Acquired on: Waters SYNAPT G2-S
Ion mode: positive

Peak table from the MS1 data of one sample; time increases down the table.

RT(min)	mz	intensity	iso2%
18.40	282.2779	4.5e2	-
18.40	288.2887	3.7e2	-
18.48	780.1526	1.5e3	-
18.48	600.4662	1.0e3	-
18.48	693.1745	9.2e2	-
18.48	235.1788	7.4e2	-
18.48	221.1373	7.3e2	-
18.48	264.1962	5.0e2	-
18.48	194.1175	4.7e2	-
18.54	184.1807	1.8e3	-
18.54	369.3827	1.7e3	-
18.54	763.2081	1.6e3	-
18.54	242.2841	1.2e3	-
18.54	843.6829	1.1e3	-
18.54	824.7675	7.7e2	-
18.54	789.6234	6.7e2	-
18.54	137.0461	6.4e2	-
18.54	523.6008	6.1e2	-
18.54	689.1842	5.2e2	-
18.54	207.1490	4.8e2	-
18.54	379.1926	4.7e2	-
18.54	335.1251	4.3e2	-
18.54	777.5637	3.7e2	-
18.54	431.3905	3.5e2	-
18.62	268.2631	2.9e3	-
18.62	182.1905	1.2e3	-
18.62	124.0870	1.1e3	-
18.62	363.3097	9.0e2	-
18.62	787.6081	7.6e2	-
18.62	225.1961	7.4e2	-
18.62	261.1951	7.4e2	-
18.62	549.4850	7.2e2	-
18.62	815.6558	6.1e2	-
18.62	267.2070	5.8e2	-
18.62	308.2336	5.7e2	-
18.62	223.1445	4.0e2	-
18.68	241.2354	1.4e3	-
18.68	343.2948	1.3e3	-
18.68	212.1646	7.3e2	-
18.68	672.5230	5.6e2	-
18.68	153.0915	4.9e2	-
18.68	842.6729	4.9e2	-
18.68	253.1917	4.2e2	-
18.68	746.5677	4.2e2	-
18.68	154.1236	3.9e2	-
18.74	432.2794	1.1e3	-
18.74	286.3124	1.0e3	-
18.74	277.1911	8.4e2	-
18.74	290.1751	7.6e2	-
18.74	324.2314	6.5e2	-
18.74	207.1856	6.5e2	-
18.74	666.6005	4.3e2	-
18.74	228.2322	4.2e2	-
18.74	149.0592	4.0e2	-
18.82	539.1649	9.2e2	-
18.82	832.6829	7.6e2	-
18.82	814.6292	7.5e2	-
18.82	185.1646	6.1e2	-
18.82	774.5870	5.3e2	-
18.82	391.3418	4.0e2	-
18.88	214.2528	1.7e3	-
18.88	399.3570	7.4e2	-
18.88	354.2849	7.2e2	-
18.88	236.1641	5.8e2	-
18.88	796.7345	5.4e2	-
18.88	289.1432	5.1e2	-
18.88	211.1820	5.0e2	-
18.88	284.2957	4.6e2	-
18.88	716.5534	4.5e2	-
18.88	281.0993	4.2e2	-
18.88	385.3762	4.1e2	-
18.96	192.1383	1.4e3	-
18.96	322.2119	1.3e3	-
18.96	237.1599	1.1e3	-
18.96	427.3880	9.4e2	-
18.96	375.2134	6.1e2	-
18.96	355.2175	5.5e2	-
18.96	212.2012	5.3e2	-
18.96	644.4533	5.2e2	-
18.96	733.5422	5.0e2	-
18.96	376.2582	4.5e2	-
18.96	364.3190	4.5e2	-
18.96	315.1768	4.4e2	-
18.96	282.2057	4.1e2	-
19.02	170.1653	1.4e3	-
19.02	313.3205	7.6e2	-
19.02	772.6151	4.4e2	-
19.02	483.2220	4.2e2	-
19.10	546.3967	6.5e2	-
19.10	388.2531	6.5e2	-
19.10	696.4359	6.1e2	-
19.10	813.6329	6.1e2	-
19.10	711.2090	5.8e2	-
19.10	162.0914	5.1e2	-
19.10	110.0713	5.0e2	-
19.10	687.4413	4.5e2	-
19.10	818.6763	4.1e2	-
19.10	389.3960	4.1e2	-
19.16	504.1018	8.4e2	-
19.22	706.1376	1.2e3	-
19.22	782.1518	8.7e2	-
19.22	289.1396	6.6e2	-
19.22	207.1496	5.0e2	-
19.22	836.7657	4.7e2	-
19.22	213.2404	4.2e2	-
19.22	338.6855	3.7e2	-
19.30	268.2999	1.2e3	-
19.30	331.2107	1.0e3	-
19.30	239.1481	9.3e2	-
19.30	441.3202	7.3e2	-
19.30	732.5395	5.1e2	-
19.30	500.1549	4.9e2	-
19.30	357.0118	4.7e2	-
19.30	164.1072	4.6e2	-
19.30	262.1846	4.1e2	-
19.36	227.1830	1.4e3	-
19.36	760.5729	7.1e2	-
19.36	495.2639	6.8e2	-
19.36	250.1803	6.2e2	-
19.36	520.1371	5.8e2	-
19.36	335.3411	5.5e2	-
19.36	267.2096	5.3e2	-
19.36	271.1523	5.2e2	-
19.36	151.0970	4.6e2	-
19.44	763.2053	1.1e3	-
19.44	326.9686	7.9e2	-
19.44	707.1408	7.4e2	-
19.44	792.6818	6.2e2	-
19.44	224.1298	5.6e2	-
19.44	268.9783	4.9e2	-
19.44	846.7016	4.8e2	-
19.44	236.2014	4.8e2	-
19.44	551.3289	4.4e2	-
19.44	335.1650	3.9e2	-
19.50	153.1387	1.1e3	-
19.50	259.2817	9.5e2	-
19.50	792.6658	8.4e2	-
19.50	250.1914	7.2e2	-
19.50	211.1803	7.1e2	-
19.50	829.6625	6.7e2	-
19.50	820.7326	6.3e2	-
19.50	445.2937	5.5e2	-
19.50	375.2180	5.3e2	-
19.50	753.4740	5.2e2	-
19.50	644.4948	5.0e2	-
19.50	137.1081	3.7e2	-
19.50	482.4059	3.7e2	-
19.50	198.1604	3.1e2	-
19.58	608.3823	1.1e3	-
19.58	261.1973	7.7e2	-
19.58	652.4080	7.2e2	-
19.58	298.3468	6.4e2	-
19.58	244.7869	5.7e2	-
19.58	367.1535	5.5e2	-
19.58	402.4089	5.3e2	-
19.58	225.1602	5.1e2	-
19.58	299.1615	5.0e2	-
19.58	136.0617	4.6e2	-
19.64	781.1575	9.6e2	-
19.64	459.2791	7.9e2	-
19.64	325.2114	7.6e2	-
19.64	708.1257	6.8e2	-
19.64	220.1695	5.9e2	-
19.64	325.3298	5.9e2	-
19.64	251.0489	5.6e2	-
19.64	808.7361	4.7e2	-
19.64	783.1460	4.7e2	-
19.64	118.0654	4.4e2	-
19.64	837.5930	4.4e2	-
19.64	774.5910	3.7e2	-
19.64	151.1234	3.6e2	-
19.70	845.6838	1.0e3	-
19.70	210.1568	9.8e2	-
19.70	816.6469	7.7e2	-
19.70	322.7137	7.3e2	-
19.70	454.6039	7.1e2	-
19.70	399.3562	6.2e2	-
19.70	540.4460	5.9e2	-
19.70	685.4384	5.8e2	-
19.70	154.1227	5.5e2	-
19.70	445.0810	5.4e2	-
19.70	252.2064	5.0e2	-
19.70	282.2786	4.6e2	-
19.78	551.5005	9.7e2	-
19.78	413.2646	6.4e2	-
19.78	179.1542	5.8e2	-
19.78	659.4826	5.8e2	-
19.78	270.2171	5.4e2	-
19.78	814.6328	5.3e2	-
19.78	407.3358	5.3e2	-
19.78	401.2684	5.2e2	-
19.78	379.1935	4.1e2	-
19.84	452.6071	6.9e2	-
19.84	503.3066	6.4e2	-
19.84	459.2737	4.8e2	-
19.92	188.1277	5.5e2	-
19.92	304.7420	5.2e2	-
19.98	752.2332	2.7e3	-
19.98	707.1372	1.2e3	-
19.98	567.3261	7.2e2	-
19.98	184.1694	6.6e2	-
19.98	193.1699	6.0e2	-
19.98	709.4438	5.0e2	-
19.98	264.7552	4.4e2	-
19.98	810.7521	4.4e2	-
19.98	709.1275	4.0e2	-
20.06	787.5987	8.1e2	-
20.06	717.3672	7.2e2	-
20.06	608.3907	6.3e2	-
20.06	371.3208	5.5e2	-
20.06	549.4835	5.1e2	-
20.06	672.5252	5.0e2	-
20.06	816.6398	4.7e2	-
20.06	818.6761	4.5e2	-
20.06	517.3445	4.3e2	-
20.06	441.3225	4.0e2	-
20.12	129.1021	8.9e2	-
20.12	824.7632	5.1e2	-
20.12	731.1359	4.8e2	-
20.12	746.5481	4.6e2	-
20.12	338.6873	4.1e2	-
20.12	688.5182	3.7e2	-
20.12	415.2796	3.6e2	-
20.18	193.1448	7.5e2	-
20.18	431.0850	5.9e2	-
20.18	731.1264	5.4e2	-
20.18	382.2550	4.8e2	-
20.18	292.1907	4.7e2	-
20.18	290.1723	4.4e2	-
20.18	705.4944	4.0e2	-
20.18	225.1603	3.8e2	-
20.26	170.1291	1.3e3	-
20.26	789.6096	7.8e2	-
20.26	289.1396	7.5e2	-
20.26	702.4101	6.6e2	-
20.26	470.5778	6.0e2	-
20.26	472.5749	4.4e2	-
20.26	373.2190	4.4e2	-
20.26	272.2592	4.0e2	-
20.26	717.5156	3.8e2	-
20.32	400.9838	7.5e2	-
20.32	246.1818	5.9e2	-
20.32	687.4500	4.3e2	-
20.32	334.6926	3.8e2	-
20.40	723.5086	1.5e3	-
20.40	837.2389	8.0e2	-
20.40	223.1797	5.3e2	-
20.40	749.5127	4.9e2	-
20.40	707.4860	3.2e2	-
20.46	104.1072	1.4e3	-
20.46	362.3684	9.2e2	-
20.46	512.4147	6.9e2	-
20.46	788.6089	6.5e2	-
20.46	786.6041	5.8e2	-
20.46	781.1348	4.7e2	-
20.46	119.0872	4.3e2	-
20.46	696.4314	4.0e2	-
20.46	347.7341	3.6e2	-
20.46	720.5173	3.5e2	-
20.54	688.2095	1.0e3	-
20.54	706.1378	9.7e2	-
20.54	318.7189	8.9e2	-
20.54	468.5808	6.7e2	-
20.54	752.6410	5.9e2	-
20.54	210.1787	5.8e2	-
20.54	429.2436	5.6e2	-
20.54	846.6968	5.3e2	-
20.54	304.7412	5.1e2	-
20.54	818.6643	5.0e2	-
20.54	269.2670	4.8e2	-
20.54	761.3822	4.7e2	-
20.54	402.4074	4.5e2	-
20.54	848.7694	4.5e2	-
20.54	405.2241	4.2e2	-
20.54	489.3100	4.1e2	-
20.54	251.0466	4.0e2	-
20.60	409.2760	1.1e3	-
20.60	665.4191	6.3e2	-
20.60	209.0099	6.0e2	-
20.60	495.2645	5.1e2	-
20.60	665.4551	4.5e2	-
20.60	503.3309	4.4e2	-
20.60	110.0716	4.2e2	-
20.60	827.6486	3.6e2	-
20.65	233.0746	9.7e2	-
20.65	283.0450	5.9e2	-
20.65	410.1866	5.4e2	-
20.65	473.3205	5.1e2	-
20.65	775.6040	5.0e2	-
20.65	389.2501	4.7e2	-
20.65	644.4530	3.9e2	-
20.65	546.3971	3.3e2	-
20.73	175.1451	7.3e2	-
20.73	262.1816	4.4e2	-
20.73	120.9826	4.0e2	-
20.73	846.6537	3.7e2	-
20.79	371.3269	8.3e2	-
20.79	751.5629	6.4e2	-
20.79	290.2062	5.6e2	-
20.79	457.2701	5.3e2	-
20.79	260.7608	4.9e2	-
20.87	162.1131	4.9e2	-
20.87	272.1955	3.2e2	-
20.93	325.3282	7.7e2	-
20.93	805.4136	6.2e2	-
20.93	347.3158	6.0e2	-
20.93	335.1221	5.2e2	-
20.93	311.2660	3.8e2	-
21.01	845.6844	1.1e3	-
21.01	614.1868	8.1e2	-
21.01	635.4080	6.8e2	-
21.01	246.7838	5.8e2	-
21.01	315.1776	5.7e2	-
21.01	632.1120	4.9e2	-
21.01	236.1656	4.3e2	-
21.01	281.1013	3.7e2	-
21.01	494.5631	3.0e2	-
21.07	280.1876	7.7e2	-
21.07	803.6582	6.3e2	-
21.07	523.5990	5.4e2	-
21.07	181.1337	4.6e2	-
21.07	459.3048	4.3e2	-
21.07	473.3049	4.2e2	-
21.07	154.1222	4.1e2	-
21.07	509.4272	3.5e2	-
21.13	723.5030	1.1e3	-
21.13	289.1379	7.6e2	-
21.13	788.6005	6.9e2	-
21.13	605.3920	6.3e2	-
21.13	649.4208	5.8e2	-
21.13	461.1948	5.8e2	-
21.13	561.3749	5.6e2	-
21.13	211.1807	5.5e2	-
21.13	547.3608	5.3e2	-
21.13	732.5424	5.2e2	-
21.13	479.6261	4.6e2	-
21.13	693.1795	4.3e2	-
21.13	718.3715	3.7e2	-
21.13	112.1120	3.0e2	-
21.21	831.6850	1.1e3	-
21.21	336.6900	7.7e2	-
21.21	369.4269	7.0e2	-
21.21	119.0881	5.6e2	-
21.21	731.5265	5.0e2	-
21.21	677.4576	4.6e2	-
21.21	366.4071	4.0e2	-
21.21	264.7543	3.3e2	-
21.27	225.1960	6.0e2	-
21.27	709.4429	6.0e2	-
21.27	304.7427	5.6e2	-
21.27	403.3597	4.9e2	-
21.27	338.6867	4.8e2	-
21.27	655.3817	4.7e2	-
21.27	354.2848	4.1e2	-
21.27	783.1460	3.8e2	-
21.35	487.5011	1.1e3	-
21.35	837.6046	7.2e2	-
21.35	427.3875	6.3e2	-
21.35	607.3915	5.9e2	-
21.35	297.2163	5.2e2	-
21.35	166.1341	5.0e2	-
21.35	804.6132	4.9e2	-
21.35	213.2413	4.2e2	-
21.35	685.4469	4.1e2	-
21.41	410.1837	6.9e2	-
21.41	702.4197	6.7e2	-
21.41	322.1347	5.6e2	-
21.41	325.2102	5.1e2	-
21.41	810.7492	4.9e2	-
21.41	537.4830	4.7e2	-
21.41	839.6507	4.6e2	-
21.41	542.2627	4.6e2	-
21.41	848.7658	4.4e2	-
21.49	665.4216	8.1e2	-
21.49	294.2091	7.5e2	-
21.49	517.3498	6.8e2	-
21.49	266.1963	6.7e2	-
21.49	803.6361	4.7e2	-
21.49	717.5235	4.7e2	-
21.49	270.2163	4.5e2	-
21.49	753.4751	4.0e2	-
21.55	750.5586	8.8e2	-
21.55	311.2031	8.1e2	-
21.55	815.6613	6.8e2	-
21.55	733.5282	6.0e2	-
21.55	388.2522	5.0e2	-
21.55	603.5327	5.0e2	-
21.55	437.2346	4.7e2	-
21.55	789.6126	4.5e2	-
21.55	153.0917	4.0e2	-
21.61	831.6751	1.7e3	-
21.61	836.2460	1.6e3	-
21.61	591.3831	6.6e2	-
21.61	262.1789	6.4e2	-
21.61	391.3417	2.9e2	-
21.69	843.6832	1.5e3	-
21.69	320.2186	1.2e3	-
21.69	516.5386	6.9e2	-
21.69	693.4549	5.6e2	-
21.69	431.3902	5.5e2	-
